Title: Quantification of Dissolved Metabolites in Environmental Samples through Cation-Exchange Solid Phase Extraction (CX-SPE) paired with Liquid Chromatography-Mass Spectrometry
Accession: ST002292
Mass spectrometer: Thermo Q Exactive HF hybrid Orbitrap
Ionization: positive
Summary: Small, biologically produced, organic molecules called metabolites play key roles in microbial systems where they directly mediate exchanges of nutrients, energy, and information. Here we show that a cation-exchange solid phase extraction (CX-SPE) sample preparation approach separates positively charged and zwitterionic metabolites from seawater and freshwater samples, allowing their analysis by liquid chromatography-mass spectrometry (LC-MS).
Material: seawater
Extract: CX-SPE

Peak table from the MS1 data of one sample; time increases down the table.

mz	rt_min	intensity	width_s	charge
171.077	6.93	1.6e4	9	-
154.050	6.96	2.7e4	32	-
368.601	6.96	2.6e4	10	-
344.228	6.96	2.0e4	6	-
352.047	6.96	1.7e4	8	-
193.095	6.98	8.5e4	121	-
505.222	6.98	5.8e4	74	-
298.176	6.98	2.6e4	38	-
225.123	6.98	2.1e4	21	-
164.107	6.98	2.0e4	26	-
421.200	6.99	9.1e4	114	-
91.042	6.99	2.7e4	28	-
340.620	6.99	2.4e4	18	-
208.097	6.99	2.3e4	39	-
302.139	6.99	2.3e4	31	-
224.092	6.99	2.3e4	17	-
138.055	6.99	2.2e4	25	-
82.946	6.99	2.1e4	5	-
149.060	6.99	2.0e4	10	-
204.124	6.99	1.8e4	12	-
236.081	7.01	4.0e4	69	-
196.097	7.01	3.6e4	71	-
121.076	7.01	2.1e4	9	-
82.053	7.01	1.9e4	7	-
226.211	7.03	2.6e4	70	-
372.961	7.03	2.5e4	37	-
198.112	7.03	2.3e4	44	-
286.151	7.03	2.1e4	13	-
222.113	7.03	2.0e4	26	-
245.079	7.03	1.8e4	22	-
144.102	7.04	9.0e4	22	-
178.086	7.04	3.8e4	28	-
98.091	7.04	3.3e4	19	-
200.103	7.04	2.3e4	29	-
358.163	7.04	2.3e4	17	-
227.238	7.04	2.3e4	13	-
211.108	7.04	2.3e4	20	-
244.118	7.04	1.9e4	15	-
564.259	7.04	1.8e4	20	-
318.301	7.04	1.8e4	21	-
312.041	7.04	1.7e4	14	-
148.097	7.06	4.1e4	32	-
126.078	7.06	3.7e4	15	-
229.155	7.06	3.2e4	20	-
235.108	7.06	1.7e4	6	-
195.076	7.06	1.6e4	7	-
369.102	7.07	2.0e4	27	-
144.928	7.07	1.9e4	25	-
88.022	7.07	1.8e4	15	-
331.202	7.09	2.2e4	21	-
170.027	7.09	1.7e4	25	-
101.108	7.09	1.6e4	7	-
155.082	7.10	3.3e4	90	-
196.081	7.10	2.4e4	17	-
403.234	7.10	2.2e4	12	-
561.082	7.10	1.9e4	14	-
339.265	7.10	1.7e4	18	-
399.972	7.10	1.7e4	13	-
142.080	7.12	5.1e4	10	-
183.113	7.12	2.3e4	10	-
163.087	7.12	2.2e4	25	-
475.298	7.12	2.1e4	7	-
194.129	7.12	2.0e4	13	-
261.160	7.12	1.9e4	34	-
257.165	7.12	1.7e4	10	-
173.092	7.12	1.6e4	7	-
261.121	7.13	2.3e4	36	-
108.081	7.13	2.0e4	38	-
225.123	7.13	1.9e4	17	-
247.166	7.13	1.8e4	16	-
167.005	7.15	8.2e4	19	-
142.123	7.15	2.2e4	10	-
273.147	7.15	1.9e4	15	-
77.080	7.15	1.8e4	16	-
153.066	7.17	4.1e4	43	-
208.119	7.17	2.2e4	9	-
319.055	7.17	2.0e4	10	-
175.098	7.17	1.9e4	24	-
82.053	7.17	1.5e4	8	-
421.174	7.17	1.5e4	11	-
118.123	7.18	1.1e5	26	-
136.076	7.18	2.1e4	65	-
167.118	7.18	1.7e4	9	-
580.687	7.20	2.6e4	14	-
108.056	7.20	2.0e4	19	-
82.945	7.20	2.0e4	10	-
371.229	7.20	2.0e4	32	-
245.150	7.20	1.8e4	13	-
384.110	7.21	3.2e4	19	-
181.034	7.21	2.0e4	40	-
128.071	7.23	6.2e4	32	-
126.077	7.23	4.2e4	5	-
616.264	7.23	2.4e4	13	-
477.227	7.23	1.9e4	19	-
447.692	7.23	1.7e4	9	-
86.097	7.25	1.1e5	20	-
338.161	7.25	3.1e4	17	-
156.102	7.25	2.9e4	66	-
208.170	7.25	2.1e4	15	-
146.081	7.26	4.5e4	35	-
84.045	7.26	2.6e4	14	-
251.223	7.26	2.5e4	59	-
452.322	7.26	1.7e4	9	-
105.045	7.28	1.0e5	11	-
164.057	7.28	5.8e4	14	-
216.124	7.28	2.1e4	16	-
112.062	7.28	2.0e4	10	-
153.102	7.29	2.4e4	10	-
68.050	7.29	2.4e4	22	-
111.044	7.31	3.5e4	30	-
186.039	7.31	2.1e4	8	-
176.092	7.31	2.0e4	12	-
198.186	7.31	1.6e4	4	-
164.071	7.32	8.0e4	18	-
126.077	7.32	4.8e4	10	-
199.085	7.32	3.8e4	32	-
151.050	7.32	2.9e4	28	-
113.035	7.32	2.4e4	8	-
166.073	7.32	1.9e4	7	-
475.297	7.32	1.8e4	6	-
222.113	7.32	1.8e4	7	-
91.042	7.32	1.5e4	10	-
198.088	7.34	3.1e4	32	-
391.190	7.34	3.1e4	45	-
551.211	7.34	2.4e4	30	-
172.097	7.34	1.8e4	11	-
116.052	7.36	9.8e4	10	-
103.051	7.36	3.5e4	15	-
78.956	7.36	2.8e4	39	-
371.092	7.36	2.5e4	26	-
113.084	7.36	2.3e4	26	-
120.056	7.36	1.7e4	7	-
233.089	7.37	7.7e4	8	-
135.055	7.37	2.6e4	22	-
109.102	7.37	2.2e4	10	-
659.288	7.37	2.0e4	12	-
171.076	7.37	1.9e4	22	-
99.025	7.37	1.9e4	6	-
294.134	7.37	1.8e4	5	-
100.051	7.37	1.7e4	7	-
350.118	7.39	8.5e4	9	-
328.136	7.39	3.6e4	12	-
141.114	7.39	2.5e4	77	-
352.047	7.39	2.4e4	16	-
142.123	7.39	2.2e4	13	-
135.044	7.39	2.2e4	12	-
138.055	7.39	2.0e4	10	-
164.107	7.39	1.6e4	10	-
182.081	7.40	3.6e4	32	-
245.113	7.40	2.0e4	8	-
97.065	7.40	2.0e4	13	-
235.108	7.40	1.9e4	4	-
590.064	7.40	1.9e4	6	-
140.034	7.42	9.3e4	17	-
172.153	7.42	4.2e4	87	-
227.234	7.42	3.5e4	29	-
453.190	7.42	2.6e4	69	-
245.079	7.42	2.6e4	12	-
198.149	7.42	2.4e4	14	-
261.160	7.42	2.3e4	12	-
185.092	7.42	2.3e4	6	-
159.030	7.42	2.0e4	4	-
217.089	7.42	2.0e4	13	-
161.096	7.42	1.7e4	7	-
105.045	7.43	9.7e4	6	-
113.060	7.43	2.6e4	24	-
474.646	7.45	2.9e4	27	-
315.158	7.45	2.9e4	61	-
183.113	7.45	2.1e4	11	-
85.040	7.46	4.4e4	16	-
226.122	7.46	3.2e4	64	-
243.149	7.46	2.9e4	8	-
123.081	7.46	2.9e4	110	-
315.301	7.46	2.5e4	8	-
61.068	7.46	2.5e4	20	-
326.160	7.46	2.0e4	6	-
286.249	7.48	5.0e4	254	-
368.601	7.48	2.7e4	30	-
358.162	7.48	2.4e4	17	-
154.098	7.48	2.3e4	7	-
289.176	7.48	2.0e4	6	-
109.040	7.49	1.0e5	19	-
154.072	7.49	5.9e4	15	-
188.128	7.49	3.7e4	30	-
579.278	7.49	2.9e4	36	-
170.097	7.49	2.4e4	11	-
208.170	7.49	2.0e4	8	-
403.190	7.49	1.9e4	5	-
150.091	7.49	1.7e4	14	-
524.216	7.51	4.5e4	53	-
142.080	7.51	3.9e4	10	-
144.928	7.51	3.4e4	21	-
197.092	7.51	3.4e4	38	-
170.118	7.51	3.1e4	96	-
98.090	7.51	2.8e4	18	-
314.179	7.51	2.6e4	8	-
294.134	7.51	2.3e4	9	-
369.102	7.51	2.1e4	5	-
145.986	7.51	2.1e4	29	-
156.102	7.51	2.0e4	10	-
297.160	7.51	1.6e4	5	-
185.067	7.53	5.1e4	20	-
193.002	7.53	3.3e4	43	-
174.113	7.53	3.0e4	62	-
216.067	7.53	3.0e4	41	-
318.170	7.53	2.2e4	7	-
98.061	7.53	2.1e4	8	-
136.994	7.54	4.3e4	21	-
439.211	7.54	4.0e4	64	-
181.192	7.54	3.7e4	18	-
717.127	7.54	2.1e4	6	-
226.053	7.56	4.5e4	35	-
126.078	7.56	4.3e4	33	-
410.184	7.56	4.0e4	74	-
174.055	7.56	3.1e4	13	-
195.113	7.56	2.8e4	16	-
416.374	7.56	2.7e4	5	-
239.149	7.56	2.7e4	13	-
431.385	7.56	2.2e4	9	-
82.053	7.56	1.8e4	8	-
121.076	7.56	1.8e4	6	-
112.062	7.57	1.0e5	10	-
474.145	7.57	6.3e4	72	-
218.970	7.57	6.2e4	12	-
150.965	7.57	5.4e4	14	-
120.056	7.57	5.3e4	13	-
104.969	7.57	5.2e4	13	-
123.056	7.57	4.6e4	20	-
155.087	7.57	4.4e4	63	-
208.118	7.57	4.2e4	21	-
641.145	7.57	3.6e4	11	-
124.040	7.57	3.3e4	62	-
96.058	7.57	3.1e4	55	-
84.081	7.57	3.0e4	24	-
97.051	7.57	2.9e4	12	-
399.347	7.57	2.8e4	42	-
224.092	7.57	2.8e4	30	-
245.113	7.57	2.5e4	23	-
113.060	7.57	2.5e4	32	-
134.071	7.57	2.5e4	7	-
115.948	7.59	1.1e5	17	-
437.612	7.59	4.4e4	11	-
106.948	7.59	4.2e4	9	-
90.917	7.59	3.4e4	16	-
209.154	7.59	2.9e4	22	-
137.071	7.59	2.6e4	7	-
108.927	7.59	2.6e4	8	-
106.066	7.59	2.5e4	4	-
137.107	7.59	2.0e4	9	-
163.001	7.60	5.3e4	9	-
135.011	7.60	4.8e4	16	-
168.065	7.60	4.1e4	30	-
216.095	7.60	3.6e4	41	-
202.993	7.60	3.3e4	17	-
108.056	7.60	3.1e4	11	-
93.034	7.60	3.0e4	19	-
238.061	7.60	2.8e4	12	-
143.118	7.60	2.8e4	45	-
154.086	7.60	2.7e4	11	-
275.104	7.60	2.1e4	17	-
62.471	7.60	1.9e4	8	-
100.937	7.62	1.1e5	16	-
105.045	7.62	1.1e5	15	-
550.709	7.62	5.8e4	53	-
115.123	7.62	3.7e4	16	-
62.073	7.62	3.6e4	4	-
227.139	7.62	3.5e4	32	-
144.081	7.62	3.2e4	18	-
108.045	7.62	2.5e4	7	-
153.077	7.62	2.1e4	19	-
180.379	7.63	6.9e4	10	-
181.647	7.63	6.6e4	10	-
430.058	7.63	4.6e4	11	-
185.128	7.63	3.3e4	31	-
180.102	7.63	2.9e4	28	-
261.121	7.63	2.6e4	6	-
616.264	7.63	2.6e4	47	-
369.102	7.63	2.5e4	21	-
659.288	7.63	2.5e4	23	-
100.087	7.63	1.9e4	14	-
489.046	7.65	8.1e4	15	-
291.112	7.65	7.3e4	10	-
180.831	7.65	4.5e4	17	-
543.155	7.65	4.1e4	7	-
422.203	7.65	2.8e4	66	-
579.688	7.66	4.1e4	53	-
281.150	7.66	3.1e4	19	-
148.112	7.66	3.1e4	11	-
406.204	7.66	2.8e4	80	-
244.133	7.66	2.7e4	9	-
452.322	7.66	2.7e4	9	-
130.061	7.66	2.3e4	13	-
103.956	7.66	2.3e4	19	-
358.162	7.66	2.0e4	12	-
180.113	7.66	1.9e4	19	-
77.039	7.66	1.9e4	9	-
424.187	7.68	9.9e4	243	-
396.395	7.68	7.0e4	83	-
396.169	7.68	5.8e4	13	-
236.082	7.68	5.8e4	175	-
340.123	7.68	5.6e4	23	-
120.081	7.68	3.8e4	27	-
211.294	7.68	3.8e4	52	-
136.019	7.68	3.2e4	21	-
302.306	7.68	2.8e4	79	-
123.741	7.68	2.7e4	11	-
245.096	7.68	2.6e4	113	-
162.103	7.68	2.5e4	5	-
512.504	7.68	2.5e4	8	-
466.991	7.68	2.3e4	30	-
86.097	7.68	2.3e4	8	-
121.076	7.68	2.1e4	21	-
460.270	7.68	2.0e4	17	-
162.112	7.68	1.8e4	12	-
140.986	7.70	4.2e4	105	-
385.197	7.70	3.7e4	47	-
142.080	7.70	3.5e4	8	-
579.277	7.70	3.3e4	28	-
407.050	7.70	2.9e4	58	-
122.060	7.70	2.7e4	29	-
551.210	7.70	2.6e4	21	-
275.278	7.70	2.6e4	46	-
540.535	7.70	2.4e4	12	-
136.076	7.73	2.5e4	30	-
121.029	7.73	1.9e4	30	-
613.246	7.74	4.9e4	130	-
580.190	7.74	2.5e4	13	-
140.959	7.74	2.4e4	13	-
114.055	7.74	2.1e4	8	-
127.075	7.74	1.9e4	7	-
615.262	7.76	7.3e4	119	-
425.179	7.76	4.9e4	64	-
125.110	7.76	2.6e4	12	-
243.150	7.76	2.5e4	20	-
352.047	7.76	2.2e4	20	-
313.996	7.76	2.1e4	35	-
136.971	7.76	2.0e4	7	-
656.253	7.77	1.1e5	134	1
578.275	7.77	1.0e5	113	-
176.139	7.77	8.3e4	16	-
62.073	7.77	7.0e4	14	-
401.248	7.77	3.0e4	19	-
102.055	7.77	2.4e4	10	-
208.097	7.77	2.3e4	18	-
97.065	7.77	2.1e4	19	-
561.083	7.77	2.1e4	19	-
506.206	7.77	2.0e4	16	-
212.164	7.77	1.7e4	8	-
126.105	7.79	1.0e5	15	-
475.143	7.79	4.0e4	23	-
181.150	7.79	3.9e4	19	-
146.082	7.79	3.8e4	13	-
232.062	7.79	3.5e4	61	-
224.092	7.79	2.2e4	18	-
88.022	7.79	2.2e4	17	-
462.143	7.79	1.9e4	20	-
124.461	7.79	1.9e4	6	-
202.180	7.79	1.7e4	6	-
153.066	7.81	6.5e4	16	-
154.050	7.81	3.5e4	35	-
202.130	7.81	2.9e4	12	-
158.081	7.81	2.6e4	19	-
251.223	7.81	2.5e4	25	-
123.998	7.81	1.8e4	6	-
149.014	7.81	1.8e4	9	-
163.050	7.82	4.8e4	10	-
447.692	7.82	3.5e4	21	-
134.081	7.82	3.1e4	14	-
229.199	7.82	1.9e4	7	-
341.104	7.84	2.6e4	21	-
227.175	7.84	2.0e4	4	-
331.202	7.84	1.7e4	7	-
317.171	7.84	1.5e4	8	-
105.045	7.85	1.1e5	9	-
196.072	7.85	4.7e4	23	-
98.097	7.85	1.9e4	19	-
90.055	7.85	1.6e4	11	-
145.061	7.87	3.0e4	14	-
144.928	7.87	2.7e4	22	-
145.986	7.87	2.3e4	28	-
220.133	7.87	1.8e4	7	-
379.172	7.87	1.7e4	8	-
237.076	7.88	2.8e4	22	-
368.601	7.90	3.4e4	23	-
245.079	7.90	2.5e4	24	-
131.163	7.90	2.4e4	13	-
154.086	7.90	2.1e4	10	-
158.097	7.90	2.1e4	18	-
304.176	7.90	1.9e4	7	-
163.075	7.91	2.3e4	16	-
167.082	7.91	2.1e4	8	-
291.070	7.91	2.1e4	10	-
349.994	7.91	2.1e4	8	-
179.064	7.91	1.9e4	15	-
232.137	7.91	1.9e4	8	-
149.060	7.91	1.9e4	6	-
170.093	7.91	1.6e4	7	-
461.139	7.93	9.8e4	47	-
133.072	7.93	9.2e4	11	-
113.046	7.93	3.4e4	20	-
